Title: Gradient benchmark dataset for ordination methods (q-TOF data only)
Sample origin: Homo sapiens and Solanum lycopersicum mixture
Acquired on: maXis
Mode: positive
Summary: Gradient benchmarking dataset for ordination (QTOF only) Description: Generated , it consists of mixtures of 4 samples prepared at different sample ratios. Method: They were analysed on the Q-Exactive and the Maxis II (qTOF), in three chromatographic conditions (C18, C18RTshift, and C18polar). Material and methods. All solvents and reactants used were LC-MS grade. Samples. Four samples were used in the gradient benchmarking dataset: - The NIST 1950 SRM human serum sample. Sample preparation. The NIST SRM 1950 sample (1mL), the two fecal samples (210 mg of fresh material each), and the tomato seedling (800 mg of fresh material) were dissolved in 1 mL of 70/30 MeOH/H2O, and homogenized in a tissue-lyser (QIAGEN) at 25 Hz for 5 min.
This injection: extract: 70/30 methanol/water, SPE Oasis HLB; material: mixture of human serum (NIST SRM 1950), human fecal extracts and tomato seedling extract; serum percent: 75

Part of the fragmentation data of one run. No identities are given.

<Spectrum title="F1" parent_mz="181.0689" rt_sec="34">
<moz>181.072 138.064 110.070 124.048 122.056 137.085 123.042 108.055 91.053 135.065 163.058 95.047 113.964 119.047 97.968 139.064 130.966 125.055 109.067 92.059 96.935 140.954</moz>
<intensity>100 81 35 33 28 24 23 22 21 20 19 18 15 15 14 11 11 10 9 8 8 8</intensity>
</Spectrum>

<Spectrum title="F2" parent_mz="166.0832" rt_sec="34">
<moz>120.080 103.052 121.084 91.053 104.051 93.064 80.046 102.041 118.059 131.049 119.071 150.036</moz>
<intensity>100 98 14 13 11 6 4 4 4 3 3 2</intensity>
</Spectrum>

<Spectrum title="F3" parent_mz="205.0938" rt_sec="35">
<moz>118.063 146.059 143.071 144.079 132.079 115.053 142.064 130.064 117.057 170.059 188.070 119.069 159.091 91.051 116.055 147.063 145.084 160.073 103.053 133.085 129.055 104.056</moz>
<intensity>100 63 58 36 29 26 23 23 18 16 10 10 9 8 6 5 5 5 3 3 2 2</intensity>
</Spectrum>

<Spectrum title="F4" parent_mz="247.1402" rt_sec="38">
<moz>146.059 118.063 144.081 188.069 143.072 170.057 147.062 142.065 115.051 189.072 117.068 145.086 119.067 91.053 155.058 143.049 171.068 160.075</moz>
<intensity>100 60 31 27 19 15 12 11 5 4 4 4 4 4 3 3 3 3</intensity>
</Spectrum>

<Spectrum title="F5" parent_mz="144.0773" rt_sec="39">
<moz>115.053 144.079 117.056 128.049 91.054 116.057 118.063 127.049 89.035 113.027 142.045</moz>
<intensity>100 91 68 34 29 20 14 12 11 11 7</intensity>
</Spectrum>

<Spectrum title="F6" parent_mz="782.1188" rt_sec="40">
<moz>144.079 622.029 145.081 161.105 623.023</moz>
<intensity>100 18 10 6 2</intensity>
</Spectrum>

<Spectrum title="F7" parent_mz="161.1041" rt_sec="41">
<moz>144.079 143.072 115.053 117.058 145.082 155.062 103.054 127.052 118.064 91.050 89.040 89.934 116.042</moz>
<intensity>100 49 34 21 16 10 9 8 7 6 3 3 3</intensity>
</Spectrum>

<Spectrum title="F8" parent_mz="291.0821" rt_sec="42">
<moz>139.038 123.042 147.043 161.060 207.066 119.048 189.053 140.041 165.056 179.072 148.048 111.039 143.046 156.073 163.042 162.066 202.102 133.056 145.048 141.111 190.893 208.068</moz>
<intensity>100 51 29 24 14 11 10 9 8 8 7 5 5 5 4 4 4 4 4 4 3 3</intensity>
</Spectrum>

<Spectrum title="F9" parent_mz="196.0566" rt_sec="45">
<moz>138.065 136.038 123.041 108.046 110.069 139.068 178.047 135.041 109.034 137.046 83.058 153.064 154.074 108.019 123.014</moz>
<intensity>100 46 36 33 22 18 14 11 9 8 6 6 5 5 4</intensity>
</Spectrum>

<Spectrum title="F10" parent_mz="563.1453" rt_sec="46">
<moz>147.043 139.038 255.066 287.056 107.048 231.065 119.047 273.075 189.054 167.033 257.043 291.083 275.053 227.070 243.065 123.041 171.044 151.040 179.033 409.093 285.076 245.080</moz>
<intensity>100 50 49 44 44 35 34 32 28 25 24 22 22 19 19 19 19 18 16 16 15 15</intensity>
</Spectrum>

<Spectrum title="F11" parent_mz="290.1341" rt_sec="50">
<moz>168.101 105.032 150.090 119.046 169.103 272.126 82.064 137.057 124.110 109.062 106.037 168.069 93.067</moz>
<intensity>100 35 16 9 8 8 5 3 3 3 2 2 2</intensity>
</Spectrum>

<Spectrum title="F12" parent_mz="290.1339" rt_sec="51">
<moz>168.101 105.032 150.090 290.138 119.047 169.103 122.096 272.129 91.053 135.068 106.036 82.061 124.109 140.069 132.078</moz>
<intensity>100 38 12 10 9 7 6 5 4 3 3 3 2 2 2</intensity>
</Spectrum>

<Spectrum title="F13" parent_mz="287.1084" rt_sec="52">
<moz>168.101 105.032 150.089 119.048 91.054 243.087 122.095 172.084 272.129 216.116 124.109 100.074 216.075 140.068 77.033 173.109 96.080 198.068 157.069 93.067 198.101</moz>
<intensity>100 47 15 12 9 8 8 8 6 5 5 4 4 4 3 3 3 3 2 2 2</intensity>
</Spectrum>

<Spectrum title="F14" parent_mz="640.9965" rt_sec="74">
<moz>602.024 518.001 603.029 637.970 582.022 639.343 455.991 541.999 541.018 220.163 339.211 219.152 356.965 601.952 125.993 519.012 216.983 617.959 134.059 222.112</moz>
<intensity>100 11 9 9 8 7 6 6 5 5 5 5 5 5 5 5 5 4 4 4</intensity>
</Spectrum>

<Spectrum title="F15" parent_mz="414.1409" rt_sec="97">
<moz>221.106 222.107 247.122 366.183 248.123 172.097 270.073 219.090 101.023 321.209 412.177 140.994 195.093 151.906 149.042 323.120</moz>
<intensity>100 16 16 13 9 8 4 3 3 3 3 3 3 3 3 3</intensity>
</Spectrum>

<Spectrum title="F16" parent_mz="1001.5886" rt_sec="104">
<moz>136.074 119.048 244.095 137.078 120.064 84.044 219.132 133.061 88.031 129.101 622.037 205.096 101.069 444.256 224.112 998.196 226.117 198.120 934.003 189.083 976.776 216.093</moz>
<intensity>100 12 9 9 8 8 7 6 6 5 5 5 5 4 4 4 4 3 3 3 3 3</intensity>
</Spectrum>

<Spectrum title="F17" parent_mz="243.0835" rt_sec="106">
<moz>198.066 172.086 216.075 243.085 170.071 145.075 217.081 199.070 200.081 173.092 103.053 155.048 157.063 153.048 130.063 182.073 173.070 208.946</moz>
<intensity>100 98 70 44 30 26 16 16 12 8 8 8 7 6 6 5 5 4</intensity>
</Spectrum>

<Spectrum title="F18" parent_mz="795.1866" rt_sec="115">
<moz>263.139 110.069 264.145 540.020 729.935 421.179 310.136 311.138 580.267 602.019 350.145 209.105 712.929 155.078 793.352 382.183 312.154 400.199 731.933 372.168 464.218 197.125</moz>
<intensity>100 39 22 18 18 15 15 14 14 14 13 12 12 11 10 10 10 10 9 9 9 8</intensity>
</Spectrum>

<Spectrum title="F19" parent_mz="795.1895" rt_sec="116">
<moz>263.138 110.070 492.225 310.139 311.140 792.344 264.142 350.146 464.218 655.278 729.932 155.078 527.738 382.175 283.141 705.336 421.195 731.939 400.189 273.138 352.123 301.133</moz>
<intensity>100 50 23 21 18 14 13 13 12 12 11 10 10 8 7 7 7 7 7 7 7 6</intensity>
</Spectrum>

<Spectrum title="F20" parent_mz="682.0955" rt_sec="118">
<moz>263.138 155.080 110.070 310.139 254.148 213.090 127.086 492.221 264.139 367.170 226.158 352.126 367.216 381.207 209.104 622.027 586.800 421.178 464.217 252.134 443.194 422.193</moz>
<intensity>100 87 44 38 30 29 22 19 17 16 15 14 12 12 12 11 10 10 10 10 10 9</intensity>
</Spectrum>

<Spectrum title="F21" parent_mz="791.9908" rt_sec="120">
<moz>263.139 110.069 264.141 310.140 311.136 492.219 382.183 464.224 350.146 400.201 155.078 213.086 527.739 283.138 415.208 421.699 602.032 301.136 711.937 764.351 421.180 209.104</moz>
<intensity>100 55 28 26 17 15 14 13 13 13 13 12 12 11 10 8 8 8 8 8 7 7</intensity>
</Spectrum>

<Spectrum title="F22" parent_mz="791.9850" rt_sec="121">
<moz>263.139 110.071 264.141 310.140 311.135 527.743 283.144 213.090 577.274 577.780 464.215 350.149 492.223 155.081 421.701 382.180 655.291 771.083 528.245 372.163 443.210 421.191</moz>
<intensity>100 63 21 17 17 14 13 12 12 12 10 9 8 8 8 7 7 7 7 7 7 7</intensity>
</Spectrum>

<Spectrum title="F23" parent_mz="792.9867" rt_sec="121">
<moz>263.138 110.070 310.138 264.142 577.275 527.742 464.218 528.245 311.137 655.281 350.145 155.080 577.775 443.205 372.169 492.221 421.186 283.137 209.102 615.797 213.086 705.335</moz>
<intensity>100 40 17 17 14 14 13 11 11 9 9 8 8 8 7 7 7 6 6 6 6 5</intensity>
</Spectrum>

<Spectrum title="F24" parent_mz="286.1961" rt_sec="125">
<moz>85.027 144.100 286.199 227.134 263.909 86.030 129.072 174.097 175.005 161.006</moz>
<intensity>100 33 29 11 6 5 5 5 4 4</intensity>
</Spectrum>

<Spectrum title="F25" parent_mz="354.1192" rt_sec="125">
<moz>210.036 253.079 221.107 279.094 254.079 211.037 247.124 222.109 255.075 209.029 280.102 183.024 212.030 239.067 102.089 130.065 276.885 219.088 226.085 295.143 286.178 251.057</moz>
<intensity>100 79 57 28 23 16 16 12 7 6 5 4 4 4 3 3 2 2 2 2 2 2</intensity>
</Spectrum>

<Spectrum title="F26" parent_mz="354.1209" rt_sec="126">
<moz>210.036 253.079 221.107 354.126 279.094 211.039 254.081 247.122 209.029 222.111 280.098 255.076 212.038</moz>
<intensity>100 73 43 28 17 14 13 10 6 5 4 4 4</intensity>
</Spectrum>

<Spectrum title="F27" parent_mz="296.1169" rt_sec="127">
<moz>210.037 253.077 221.110 211.040 227.066 254.085 279.088 212.031 209.030 183.022 227.048 219.095 237.112 81.068 139.006 280.100 223.094 121.104 102.090 159.022 222.116 247.125</moz>
<intensity>100 32 29 27 11 10 9 8 8 7 6 5 4 4 4 4 4 4 4 4 4 4</intensity>
</Spectrum>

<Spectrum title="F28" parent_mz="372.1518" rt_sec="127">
<moz>176.081 148.050 372.156 177.081 148.087 270.972 218.087 149.049 204.980 355.958 309.953 121.038 243.933 136.991 149.094 284.128 133.068</moz>
<intensity>100 57 18 10 10 4 4 4 3 3 3 2 2 2 2 2 2</intensity>
</Spectrum>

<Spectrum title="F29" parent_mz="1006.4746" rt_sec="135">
<moz>263.139 395.230 367.233 563.282 464.215 808.881 809.385 264.147 731.848 155.081 110.071 400.201 446.202 418.209 409.207 732.349 381.222 465.224 549.293 792.348 143.117 809.884</moz>
<intensity>100 39 35 29 21 21 20 15 14 14 13 13 13 11 11 11 10 9 8 8 8 8</intensity>
</Spectrum>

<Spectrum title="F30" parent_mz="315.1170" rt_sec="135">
<moz>133.063 145.064 123.042 107.049 165.053 161.058 279.099 261.085 134.066 105.069 203.066 115.051 105.030 236.084 147.042 175.072 103.052 124.046 212.103 210.097 88.899 251.111</moz>
<intensity>100 56 35 19 12 12 12 11 11 9 9 8 8 8 8 7 7 6 6 5 5 5</intensity>
</Spectrum>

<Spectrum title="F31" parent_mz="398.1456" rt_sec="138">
<moz>253.079 221.107 279.095 210.036 254.082 398.151 247.123 172.096 222.111 280.100 255.076 211.042 146.081 115.959</moz>
<intensity>100 38 24 20 17 9 9 7 7 4 4 3 2 2</intensity>
</Spectrum>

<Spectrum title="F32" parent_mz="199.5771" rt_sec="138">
<moz>183.025 139.053 178.066 177.057 196.072 113.107 184.027 187.022 179.067 194.058 185.019 159.025 107.951</moz>
<intensity>100 66 53 44 42 39 35 22 14 12 9 9 8</intensity>
</Spectrum>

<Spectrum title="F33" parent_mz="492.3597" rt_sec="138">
<moz>474.358 475.360 128.069 299.235 476.364 156.102 281.229</moz>
<intensity>100 35 22 4 4 2 2</intensity>
</Spectrum>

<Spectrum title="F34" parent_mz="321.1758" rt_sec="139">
<moz>150.090 136.075 108.078 178.085 196.095 168.103 126.088 151.092 137.078 233.164 275.176 261.159 109.084 228.105 285.171 319.192 105.070 159.118 182.121 116.969 146.060 122.098</moz>
<intensity>100 76 67 25 23 22 20 17 12 8 8 7 7 6 5 5 4 4 4 4 4 4</intensity>
</Spectrum>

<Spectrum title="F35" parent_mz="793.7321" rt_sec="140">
<moz>213.087 284.124 183.147 514.182 339.200 285.125 185.093 211.144 231.064 443.136 230.114 763.921 298.182 711.926 214.092 764.438 185.051 101.068 197.126 242.153 328.111 729.930</moz>
<intensity>100 68 44 33 29 26 23 21 21 17 16 16 15 15 15 14 13 13 13 12 12 11</intensity>
</Spectrum>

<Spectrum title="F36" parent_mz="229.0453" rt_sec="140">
<moz>157.063 128.060 185.059 129.068 139.053 155.058 131.048 158.066 184.051 173.058 127.053 186.062 168.055 195.051 115.053 156.056 140.057 145.066 144.054</moz>
<intensity>100 44 25 19 16 12 12 12 11 9 7 5 5 3 3 3 2 2 2</intensity>
</Spectrum>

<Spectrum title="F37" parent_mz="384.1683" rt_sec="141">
<moz>253.079 221.108 279.093 254.082 210.036 247.123 384.173 222.110 158.116 280.096 255.075 211.039</moz>
<intensity>100 41 36 21 16 16 8 8 8 6 6 4</intensity>
</Spectrum>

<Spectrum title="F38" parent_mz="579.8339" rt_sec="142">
<moz>255.208 560.393 177.110 133.086 256.216 161.133 561.395 578.316 89.057 435.264 147.116 162.135 221.135 273.218 173.130 231.061 114.090 277.100 546.196 436.267 381.190 121.098</moz>
<intensity>100 65 43 38 36 35 25 24 21 21 19 19 16 16 14 13 13 12 11 11 10 10</intensity>
</Spectrum>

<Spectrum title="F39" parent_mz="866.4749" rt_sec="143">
<moz>866.487 253.195 129.055 850.488 114.089 414.333</moz>
<intensity>100 1 1 1 1 1</intensity>
</Spectrum>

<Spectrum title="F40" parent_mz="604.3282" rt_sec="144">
<moz>604.334 133.083 177.109 339.222 221.134 337.200 601.831 601.329 243.122 137.061 283.179 602.339 340.221 342.123 319.193 463.196 215.989 595.325 251.081 305.156 134.091 435.202</moz>
<intensity>100 12 9 9 6 6 6 4 3 3 3 3 3 2 2 2 2 2 2 2 2 2</intensity>
</Spectrum>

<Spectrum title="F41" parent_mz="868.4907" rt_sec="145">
<moz>866.490</moz>
<intensity>100</intensity>
</Spectrum>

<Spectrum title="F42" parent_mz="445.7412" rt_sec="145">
<moz>398.341 445.748 399.345 400.347 380.322 98.095</moz>
<intensity>100 47 38 6 3 3</intensity>
</Spectrum>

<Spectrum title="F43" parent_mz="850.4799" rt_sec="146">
<moz>850.495</moz>
<intensity>100</intensity>
</Spectrum>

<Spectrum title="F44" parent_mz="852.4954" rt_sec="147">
<moz>850.495</moz>
<intensity>100</intensity>
</Spectrum>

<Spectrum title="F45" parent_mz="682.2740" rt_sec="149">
<moz>221.081 207.065 222.084 179.071 147.043 623.214 175.039 177.051 208.070 403.137 145.026</moz>
<intensity>100 31 12 11 6 6 4 3 3 2 2</intensity>
</Spectrum>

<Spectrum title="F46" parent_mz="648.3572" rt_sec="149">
<moz>133.085 177.112 648.361 89.058 221.140 131.069 102.063 117.089 87.039 134.089 155.100 178.115 219.126 135.100 283.178 115.069 507.268 133.056 222.134 243.118 646.287 166.091</moz>
<intensity>100 43 37 22 11 9 8 7 7 6 5 5 5 4 4 4 3 3 3 3 3 3</intensity>
</Spectrum>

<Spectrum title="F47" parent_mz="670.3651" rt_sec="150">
<moz>133.084 177.112 622.031 667.372 89.056 144.074 188.102 668.377 221.138 602.021 667.870 178.114 175.098 222.137 210.118 199.089 309.194 611.336 658.371 603.019 283.166 623.032</moz>
<intensity>100 59 37 33 31 30 27 27 25 22 21 20 19 14 13 13 12 12 12 11 11 11</intensity>
</Spectrum>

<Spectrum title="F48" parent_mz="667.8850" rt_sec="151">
<moz>133.085 177.110 622.029 221.136 89.058 623.031 178.115 667.878 144.077 309.198 134.086 199.129 102.066 602.015 479.254 131.068 120.077 155.101 222.138 159.099 287.147 166.093</moz>
<intensity>100 66 47 27 20 15 13 13 12 11 11 10 10 9 9 9 9 8 8 8 8 8</intensity>
</Spectrum>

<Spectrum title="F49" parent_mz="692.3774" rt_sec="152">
<moz>133.086 177.111 221.139 602.020 89.059 508.214 144.077 265.160 87.044 102.066 188.102 540.023 199.126 146.092 199.099 398.091 115.070 689.394 131.069 622.036 375.202 155.099</moz>
<intensity>100 60 25 18 15 12 12 11 11 11 10 9 8 8 7 7 7 7 7 7 7 6</intensity>
</Spectrum>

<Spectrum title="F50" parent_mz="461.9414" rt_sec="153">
<moz>133.084 89.058 288.159 203.069 177.113 102.067 137.057 115.074 87.042 80.050 337.198 126.083 233.068 218.109 163.027 144.071 113.055 251.079 437.231 81.060 277.098 393.217</moz>
<intensity>100 81 64 64 30 17 15 11 10 10 8 8 8 8 8 8 8 8 7 7 7 7</intensity>
</Spectrum>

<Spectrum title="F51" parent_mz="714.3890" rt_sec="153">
<moz>251.092 207.065 133.085 252.095 177.110 712.298 89.059 179.071 147.042 144.076 253.098 221.139 175.096 711.391 178.116 208.068 265.165 403.141 283.177 653.224 210.119 711.900</moz>
<intensity>100 21 20 16 13 8 8 6 6 5 4 4 4 4 4 4 3 3 3 3 3 2</intensity>
</Spectrum>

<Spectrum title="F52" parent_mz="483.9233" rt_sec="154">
<moz>133.084 177.111 481.262 89.058 393.209 277.095 437.239 349.185 251.079 221.136 233.067 482.259 331.170 199.089 207.056 483.925 463.255 419.218 287.149 163.030 131.071 391.196</moz>
<intensity>100 66 30 26 23 23 23 21 17 17 15 14 13 12 12 12 11 11 9 9 9 9</intensity>
</Spectrum>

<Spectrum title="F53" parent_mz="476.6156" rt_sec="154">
<moz>133.086 89.056 177.112 131.070 87.046 251.082 221.136 215.066 117.089 111.073 124.072 197.062 207.052 187.072 393.207 189.044 115.070 265.165 174.077 178.126 277.091 102.068</moz>
<intensity>100 54 37 8 7 7 7 6 5 5 5 4 4 4 4 4 4 4 4 4 4 4</intensity>
</Spectrum>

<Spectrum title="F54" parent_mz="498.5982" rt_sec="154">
<moz>133.085 277.094 177.111 496.934 251.080 207.055 163.029 221.136 496.601 233.069 182.061 89.060 138.032 262.125 218.102 144.076 188.104 189.045 481.263 243.121 174.071</moz>
<intensity>100 96 88 56 52 44 39 38 38 31 30 26 26 26 26 23 20 20 19 17 17</intensity>
</Spectrum>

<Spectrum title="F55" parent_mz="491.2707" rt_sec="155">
<moz>133.085 177.111 89.058 221.136 251.081 393.215 435.218 481.261 474.362 134.087 117.092 207.053 131.070 174.071 479.247 144.074 284.178 375.196 277.099 163.029 133.063 166.086</moz>
<intensity>100 81 28 19 14 14 14 13 12 11 11 10 10 9 9 9 9 9 8 8 8 8</intensity>
</Spectrum>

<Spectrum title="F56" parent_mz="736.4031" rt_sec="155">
<moz>133.084 177.111 733.411 430.330 175.096 134.089 733.907 144.077 221.136 89.060 734.422 155.103 113.059 124.083 622.015 239.149 178.112 131.067 87.041 265.166 393.213 287.141</moz>
<intensity>100 61 23 17 15 14 13 12 12 12 11 10 9 9 8 8 7 7 7 7 7 7</intensity>
</Spectrum>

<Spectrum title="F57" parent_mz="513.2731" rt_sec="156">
<moz>511.611 133.084 177.111 511.276 277.095 251.080 233.071 144.077 218.099 147.040 189.041 207.053 321.123 221.139 166.088 262.126 138.032 89.059 196.086 365.142 178.116</moz>
<intensity>100 83 73 67 66 45 42 34 28 24 22 21 21 20 19 19 19 16 15 15 14</intensity>
</Spectrum>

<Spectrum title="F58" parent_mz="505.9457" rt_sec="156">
<moz>133.084 177.110 221.135 144.076 89.057 174.070 207.054 152.059 251.079 481.266 283.173 233.070 199.095 277.091 479.249 375.196 391.193 188.105 196.085 437.233 175.090 349.182</moz>
<intensity>100 96 33 33 31 22 21 21 19 19 18 16 15 15 14 13 12 11 11 11 10 10</intensity>
</Spectrum>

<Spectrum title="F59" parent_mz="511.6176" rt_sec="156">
<moz>133.085 177.113 251.080 207.055 218.100 277.099 511.611 221.140 144.077 166.089 138.032 481.265 189.044 152.059 89.057 233.071 196.083 232.133 147.037 188.101 321.121 437.241</moz>
<intensity>100 87 37 30 28 28 26 24 23 20 18 18 18 17 17 17 15 14 14 13 13 12</intensity>
</Spectrum>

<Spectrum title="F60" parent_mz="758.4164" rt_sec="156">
<moz>133.084 177.112 221.140 89.058 755.419 755.924 188.103 283.176 175.095 331.179 353.215 155.098 178.117 144.077 166.092 146.093 310.206 131.068 727.425 263.147 756.422 117.088</moz>
<intensity>100 68 44 41 27 27 24 22 15 15 15 14 14 14 13 13 11 10 10 9 9 9</intensity>
</Spectrum>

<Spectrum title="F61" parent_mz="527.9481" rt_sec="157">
<moz>526.286 525.951 133.085 177.112 144.075 277.096 207.054 233.068 166.089 251.081 525.285 221.139 218.097 188.104 89.056 160.048 138.029 196.084 199.094 182.058</moz>
<intensity>100 89 63 41 28 27 25 22 22 22 15 14 13 12 12 12 11 11 11 10</intensity>
</Spectrum>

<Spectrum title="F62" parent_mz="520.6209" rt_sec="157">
<moz>177.112 133.084 221.137 89.058 481.260 144.074 178.114 174.074 196.089 233.072 243.122 251.085 262.120 331.175 437.240 277.094 199.094 166.089 391.190 283.174 419.228 152.056</moz>
<intensity>100 91 29 17 12 11 11 10 10 10 10 10 9 9 9 9 9 8 8 8 7 7</intensity>
</Spectrum>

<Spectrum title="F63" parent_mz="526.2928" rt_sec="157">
<moz>133.084 177.112 526.286 251.080 89.058 277.095 221.138 144.075 207.054 166.091 174.074 210.115 262.124 240.111 196.085 437.247 134.089 182.062 435.214</moz>
<intensity>100 96 85 35 34 30 30 28 27 27 25 25 21 19 18 16 14 14 13</intensity>
</Spectrum>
